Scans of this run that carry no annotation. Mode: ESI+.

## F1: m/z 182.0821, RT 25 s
182.082;100.00,165.055;76.81,136.075;67.63,123.046;26.56,159.970;25.56,119.049;14.39,147.043;12.41,141.957;10.79,124.032;3.85,141.030;3.85,155.031;3.85,134.025;3.72,137.069;3.72,139.965;3.60.

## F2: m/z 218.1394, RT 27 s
218.141;100.00,159.063;36.21,85.026;32.25,86.095;15.77,191.033;12.19,122.027;9.32,169.064;7.53,213.017;5.38,135.032;5.02.

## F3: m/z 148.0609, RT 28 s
148.062;100.00,130.091;19.76,130.049;19.17,84.046;15.56,102.054;12.57,84.079;10.48,102.039;9.58,84.960;8.69,119.049;8.39,132.003;8.08,107.050;7.18,123.964;6.88,75.061;5.09,88.049;5.09.

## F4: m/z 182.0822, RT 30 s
182.083;100.00,136.078;71.24,165.055;58.64,123.045;15.95,119.051;13.43,159.973;13.43,141.960;7.14,97.968;5.25,166.054;5.04,175.090;5.04,135.028;3.88,147.044;3.88,108.093;3.67,107.014;3.46.

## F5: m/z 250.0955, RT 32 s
136.062;100.00,250.096;65.53,239.076;17.24,133.073;13.79,102.054;13.37,189.014;12.07,191.024;12.07,203.058;12.07,151.061;11.64,137.045;11.21,126.058;10.78,157.047;9.91,97.032;9.05,137.068;9.05.

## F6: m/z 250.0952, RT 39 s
136.062;100.00,137.068;8.74,233.042;8.47,99.048;7.65,176.094;7.65,132.077;7.38,137.047;7.38,203.053;7.10,225.018;7.10,154.892;6.29,161.029;6.29,189.031;6.29,119.033;5.47,155.034;5.47.

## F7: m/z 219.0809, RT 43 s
219.081;100.00,116.053;24.56,116.070;22.51,202.050;17.25,200.045;13.16,97.061;12.57,155.118;11.11,95.053;8.77,146.020;8.77,188.040;8.48,103.074;7.89,136.082;7.89,130.064;7.60,190.045;7.31.

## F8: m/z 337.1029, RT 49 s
337.104;100.00,152.054;12.34,164.072;11.71,179.043;11.40,194.008;10.13,262.093;10.13,260.027;9.49,291.013;8.86,179.064;8.54,202.127;8.54,226.961;8.54,252.916;7.91,136.061;6.96,180.903;6.96.

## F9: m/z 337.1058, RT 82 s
337.103;100.00,282.124;11.87,243.028;11.44,179.160;11.02,149.012;10.17,309.868;10.17,127.040;9.75,97.029;8.90,136.057;8.90,146.975;8.90,84.049;8.47,320.070;8.05,209.973;7.20,291.949;7.20.

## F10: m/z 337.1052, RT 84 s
337.107;100.00,335.223;17.09,136.079;13.24,179.038;13.24,277.002;13.24,308.029;11.96,314.969;11.11,335.194;10.25,89.059;9.83,281.062;9.40,169.137;8.97,230.079;8.97,335.126;8.97,83.063;8.54.

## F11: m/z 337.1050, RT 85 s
337.104;100.00,319.023;12.90,319.162;10.49,149.078;9.68,243.012;8.06,265.007;8.06,233.082;7.26,151.006;6.85,151.095;6.85,274.058;6.85,263.018;6.45,279.132;6.05.

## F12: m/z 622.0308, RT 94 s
622.029;100.00,540.002;10.10,393.965;5.73,413.980;5.12,455.991;4.27,329.960;3.72,477.992;3.47,475.999;2.56,478.976;2.31,265.968;2.06,267.945;2.01,287.951;1.96,494.895;1.96,558.018;1.96.

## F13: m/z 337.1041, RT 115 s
337.105;100.00,159.957;14.23,305.911;14.23,334.906;13.44,247.967;12.65,294.017;12.65,263.007;10.28,152.964;9.88,278.113;9.09,290.065;9.09,187.008;7.51,280.974;7.51,238.970;6.32,250.029;5.93.

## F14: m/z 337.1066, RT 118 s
337.106;100.00,203.876;13.15,193.009;10.38,209.101;10.03,254.014;9.34,130.061;9.00,131.003;8.65,223.106;8.65,241.042;8.65,244.991;8.65,123.076;8.31,84.047;7.96,120.082;7.61,319.165;7.27.

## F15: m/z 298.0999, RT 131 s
136.061;100.00,231.107;14.37,248.064;10.09,245.223;9.17,87.100;8.56,130.051;7.65,153.048;7.65,165.058;7.65,176.922;7.34,177.008;7.34,129.056;6.73,154.069;6.73,285.004;6.42,181.048;5.81.

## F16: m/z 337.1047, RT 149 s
337.106;100.00,200.026;10.03,183.088;9.17,244.194;8.88,129.102;8.02,190.960;8.02,229.075;7.17,260.051;6.88,278.929;6.88,206.924;5.73,263.113;5.73,264.983;5.73,263.007;5.44,335.128;4.87.

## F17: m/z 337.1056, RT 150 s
337.107;100.00,320.080;11.02,302.070;8.62,335.104;7.82,255.989;6.62,296.013;6.62,119.047;6.01,264.013;6.01,214.087;5.41,258.094;5.41,273.040;5.21,255.001;5.01,239.034;4.41,263.005;3.21.

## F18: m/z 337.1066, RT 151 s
337.110;100.00,136.052;11.92,145.067;11.05,173.004;9.30,320.096;9.01,112.027;8.43,123.115;7.56,245.050;7.56,179.030;7.27,128.017;6.98,160.120;6.68,230.015;6.68,187.023;6.10,151.006;5.52.

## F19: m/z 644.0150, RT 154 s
644.011;100.00,404.949;12.85,486.394;12.85,436.916;11.24,498.460;10.85,389.190;10.04,492.957;9.64,506.988;9.64,436.417;9.23,566.969;9.23,268.896;8.44,320.081;8.44,433.392;8.03,327.178;7.23.

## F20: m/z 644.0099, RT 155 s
644.010;100.00,425.316;15.54,544.012;14.75,510.111;13.94,428.472;12.74,433.984;12.74,380.128;11.55,536.294;11.55,391.976;11.16,451.930;10.36,337.118;9.96,222.123;9.56,311.362;9.16,153.164;8.76.

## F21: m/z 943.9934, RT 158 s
944.006;100.00,660.435;13.23,835.440;13.23,581.383;12.87,656.917;11.77,580.924;11.03,778.329;9.92,705.946;9.19,786.956;9.19,783.843;8.83,365.116;8.45,735.773;8.45,754.901;8.45,785.253;8.45.

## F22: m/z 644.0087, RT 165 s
644.014;100.00,474.976;12.37,294.932;9.54,482.812;9.19,317.379;8.48,423.497;8.48,237.006;6.71,427.918;6.71,438.933;6.71,390.880;6.36,557.540;6.36,338.114;6.01,345.219;6.01,595.801;6.01.

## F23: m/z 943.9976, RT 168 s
943.985;100.00,320.092;13.64,639.743;12.66,810.859;11.69,820.625;9.09,140.043;8.76,143.058;8.76,322.157;8.76,565.283;8.12,446.538;7.79,713.480;7.79,510.573;7.46,712.823;7.14,814.924;6.82.

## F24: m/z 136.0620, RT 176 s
136.063;100.00,108.029;16.28,107.050;9.50.

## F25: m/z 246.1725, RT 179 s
246.171;100.00,187.098;18.14,137.963;17.72,91.055;16.88,225.147;15.19,203.056;12.66,227.097;12.66,144.100;7.59,189.054;6.75,228.992;6.75.

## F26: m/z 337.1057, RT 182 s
337.103;100.00,293.195;10.89,148.052;10.60,160.960;9.74,244.080;9.45,129.103;9.17,116.070;8.88,214.124;8.88,262.964;8.59,193.100;8.31,208.107;8.31,209.110;8.31,131.043;8.02,146.092;8.02.

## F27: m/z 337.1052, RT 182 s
337.109;100.00,241.164;15.82,324.973;15.49,103.060;12.12,289.945;12.12,322.008;10.77,199.100;10.44,263.003;10.44,129.068;10.10,247.135;10.10,291.112;10.10,335.148;9.77,129.099;9.43,268.141;8.42.

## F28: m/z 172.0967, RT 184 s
172.099;100.00,126.090;38.62,98.095;15.56,150.019;15.56,102.967;12.96,149.016;10.38,135.058;9.22,140.062;8.36,109.078;7.78,143.991;7.20,166.984;6.63,84.958;5.47,135.128;5.47,148.020;4.90.

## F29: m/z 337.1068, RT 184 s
337.107;100.00,285.684;17.36,289.691;17.02,332.695;15.28,327.171;12.84,332.173;12.84,325.977;11.46,282.720;10.07,226.092;9.38,325.124;9.03,85.065;8.68,122.026;8.68,116.050;8.33,136.059;8.33.

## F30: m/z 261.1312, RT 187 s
261.129;100.00,189.078;17.18,195.078;16.30,232.137;14.54,218.098;14.10,242.145;11.46,160.089;11.01,147.045;10.13,110.095;9.25,146.062;8.37,243.106;7.49,104.053;7.05,149.011;7.05,223.046;7.05.

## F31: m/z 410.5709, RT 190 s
136.074;100.00,174.055;97.13,173.091;91.43,393.461;91.43,402.193;82.86,84.080;72.86,222.132;69.99,355.196;65.73,346.426;64.29,408.218;64.29,347.222;62.85,102.054;59.98,146.066;57.16,406.430;52.85.

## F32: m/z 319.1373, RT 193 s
319.138;100.00,317.126;11.04,86.095;10.82,286.119;10.82,308.087;9.71,148.082;9.49,130.091;9.27,300.111;9.05,266.110;8.83,271.119;7.95,107.993;7.51,307.698;7.51,209.113;7.29,271.093;7.29.

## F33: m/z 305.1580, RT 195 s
305.155;100.00,227.093;12.93,126.043;12.24,299.868;12.24,84.047;11.57,200.140;11.57,173.127;11.22,177.037;10.88,302.977;10.55,226.160;10.21,116.067;9.52,148.045;9.52,130.051;9.19,262.075;9.19.

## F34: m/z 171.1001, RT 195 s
171.099;100.00,150.011;15.14,148.021;14.48,129.935;11.18,168.035;11.18,127.075;8.55,143.999;8.22,147.024;6.58,97.005;6.25.

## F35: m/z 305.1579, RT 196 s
305.157;100.00,86.094;15.10,113.052;9.16,295.090;9.16,215.138;8.89,223.093;8.89,110.081;8.62,136.079;8.62,201.057;8.62,239.056;8.09,120.066;7.82,161.052;7.82,192.234;7.82,146.080;7.55.

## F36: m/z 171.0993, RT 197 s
171.099;100.00,122.061;10.99,126.063;10.64,163.125;9.22,132.001;8.51,159.025;7.45,152.071;7.09,143.109;6.74,84.959;5.32,148.014;4.97.

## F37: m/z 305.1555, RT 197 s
305.156;100.00,231.246;12.67,134.049;12.12,303.150;11.85,290.082;10.74,179.023;10.19,161.068;8.26,132.046;7.99,296.189;7.99,182.111;7.71,164.039;7.17,288.097;7.17,86.095;6.88,93.053;6.88.

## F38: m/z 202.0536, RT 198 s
156.050;100.00,202.057;57.96,128.042;7.95,102.057;7.43,177.789;7.43,113.047;6.92,169.120;6.92,156.021;5.90,184.013;5.90,91.951;5.64,118.066;5.64,188.003;5.64,114.015;5.38,114.092;5.38.

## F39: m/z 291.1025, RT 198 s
291.102;100.00,200.038;20.97,184.042;16.59,120.081;14.88,188.082;14.39,242.047;13.42,111.026;12.44,85.026;11.71,156.049;11.46,168.032;10.97,273.921;10.73,138.022;9.51,249.031;8.54,149.984;8.29.

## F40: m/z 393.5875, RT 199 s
136.062;100.00,348.070;59.91,172.093;14.28,349.071;9.74,341.125;8.76,86.096;8.44,330.059;8.12,359.124;7.95,284.754;7.14,137.065;6.98,226.120;6.98,243.094;6.98,258.079;6.98,182.955;6.65.

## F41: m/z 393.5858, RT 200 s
136.062;100.00,348.074;24.87,341.121;10.41,186.051;9.34,233.095;9.17,172.094;9.00,363.099;8.47,261.128;8.29,86.096;7.59,178.068;7.59,376.413;7.41,327.777;7.06,132.074;6.88,137.065;6.88.

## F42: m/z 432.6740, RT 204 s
432.677;100.00,388.140;12.72,422.718;10.41,286.151;9.83,417.171;9.83,145.053;9.63,394.938;8.28,402.232;8.28,190.092;8.09,332.208;8.09,290.115;7.71,388.663;7.71,375.162;7.51,376.658;7.51.

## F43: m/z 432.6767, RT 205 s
432.675;100.00,367.172;10.70,397.158;10.70,348.673;9.22,116.073;9.04,422.441;8.86,425.987;8.67,245.105;8.49,392.162;7.56,313.117;7.01,115.860;6.82,166.086;6.82,183.148;6.27,243.076;6.27.

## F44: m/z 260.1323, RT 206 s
260.132;100.00,223.048;36.04,258.172;26.10,184.994;24.63,242.118;23.90,131.009;18.38,143.967;14.34,227.135;14.34,156.134;13.23,202.988;12.87,219.124;12.13,166.977;11.77,247.084;11.77,93.068;11.03.

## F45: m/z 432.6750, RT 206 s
432.677;100.00,201.127;12.33,282.122;12.11,388.679;12.11,102.053;10.09,208.068;9.19,174.096;8.97,429.989;8.29,175.073;8.07,326.136;8.07,397.190;7.85,401.992;7.85,402.202;7.62,407.439;7.62.

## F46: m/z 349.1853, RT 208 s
349.186;100.00,86.096;12.99,259.907;11.47,104.054;9.52,91.035;8.66,138.070;8.66,276.955;8.44,286.173;8.44,84.082;7.79,155.127;7.57,158.104;7.57,256.895;7.57,85.065;6.71,130.052;6.71.

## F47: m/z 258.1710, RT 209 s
258.170;100.00,184.986;20.63,149.011;18.65,243.096;13.10,247.088;12.70,121.088;11.90,237.170;11.90,223.047;11.51,86.095;11.11,125.005;10.71,166.995;10.71,85.024;9.92,219.030;9.92,127.042;9.52.

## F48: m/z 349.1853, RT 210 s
349.184;100.00,110.064;9.44,148.049;9.16,122.988;8.89,286.183;8.89,314.991;8.62,257.011;7.82,84.043;7.55,115.037;7.28,235.120;7.28,327.116;7.28,340.047;7.28,156.022;6.74,241.175;6.74.

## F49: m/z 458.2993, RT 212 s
458.294;100.00,86.098;77.25,199.179;47.88,232.128;45.51,227.178;36.50,133.062;35.08,122.060;26.07,316.114;22.75,454.896;22.75,311.113;18.96,438.872;18.01,317.189;16.11,98.059;15.64,145.050;15.64.

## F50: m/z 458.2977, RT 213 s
458.300;100.00,232.129;46.58,227.175;33.91,86.092;28.08,199.174;22.95,326.246;19.52,235.104;18.49,205.122;15.76,381.011;15.06,279.083;14.72,204.139;14.38,396.236;13.70,144.056;13.01,189.106;13.01.

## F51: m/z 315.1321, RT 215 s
149.060;100.00,179.046;25.00,131.003;23.28,162.024;21.12,264.194;18.53,184.055;16.38,211.099;15.09,239.044;14.66,315.132;14.66,313.248;13.79,255.037;13.37,116.001;12.93,286.088;12.93,122.026;12.50.

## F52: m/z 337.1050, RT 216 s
337.108;100.00,301.692;7.45,274.095;6.84,177.012;6.44,86.097;6.04,200.062;6.04,127.117;5.83,193.145;5.83,274.069;5.83,331.658;5.43,299.171;5.03,202.049;4.83,249.111;4.63,319.116;4.63.

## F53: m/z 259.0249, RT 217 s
184.989;100.00,154.122;88.62,259.025;81.81,166.975;79.53,104.103;68.19,137.096;65.91,125.062;61.38,202.125;61.38,196.132;56.81,202.088;56.81,130.998;54.53,170.040;54.53,229.028;54.53,236.997;54.53.

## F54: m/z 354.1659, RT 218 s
354.165;100.00,259.017;12.40,85.100;12.14,225.119;10.55,196.093;10.03,158.994;9.76,291.822;9.76,336.155;9.76,149.098;9.50,316.685;9.50,304.143;9.23,136.115;8.97,298.016;8.97,316.143;8.97.

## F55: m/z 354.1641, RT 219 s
354.163;100.00,193.100;19.20,319.111;18.40,111.074;17.20,169.016;16.00,129.092;14.79,293.257;14.00,336.149;13.20,225.164;12.00,222.042;11.60,264.017;11.20,320.092;11.20,263.046;10.80,221.091;10.00.

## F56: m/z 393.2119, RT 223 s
393.211;100.00,179.060;14.07,356.046;14.07,390.133;10.85,81.032;10.56,229.073;10.56,181.030;10.27,265.160;10.27,203.132;9.68,272.127;9.68,287.024;9.09,386.104;9.09,390.184;9.09,119.077;8.80.

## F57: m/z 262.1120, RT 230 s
243.080;100.00,262.113;55.06,112.077;44.38,245.088;34.83,132.012;31.45,86.008;21.34,140.115;21.34,89.043;19.66,151.013;17.98,151.062;17.42,142.071;16.85,170.096;16.85,122.024;16.28,158.084;16.28.

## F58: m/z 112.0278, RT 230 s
112.029;100.00,99.020;27.91,84.015;16.28,88.954;15.34,100.014;13.49,83.047;8.84,107.102;8.37.

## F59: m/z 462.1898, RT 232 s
308.094;100.00,179.051;58.01,162.023;42.92,129.105;34.25,444.174;26.49,112.088;23.29,314.164;22.38,320.141;21.46,130.050;20.09,233.057;19.18,193.093;18.73,333.066;18.26,181.043;17.35,242.085;17.35.

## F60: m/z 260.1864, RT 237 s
260.188;100.00,85.026;15.72,223.048;12.48,201.110;7.94,186.984;6.81,135.101;5.83,138.126;5.83,145.107;5.02,236.007;4.86,95.083;4.70,149.004;4.70,253.963;4.54,183.022;4.21,150.041;4.05.

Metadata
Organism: Mus musculus
Mass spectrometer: Bruker impact HD (Q-TOF)
Preparation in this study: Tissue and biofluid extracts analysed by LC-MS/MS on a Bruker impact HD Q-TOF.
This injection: treatment: poly(I:C) (maternal immune stimulation); material: fetal liver; time: embryonic day 17.5
Study: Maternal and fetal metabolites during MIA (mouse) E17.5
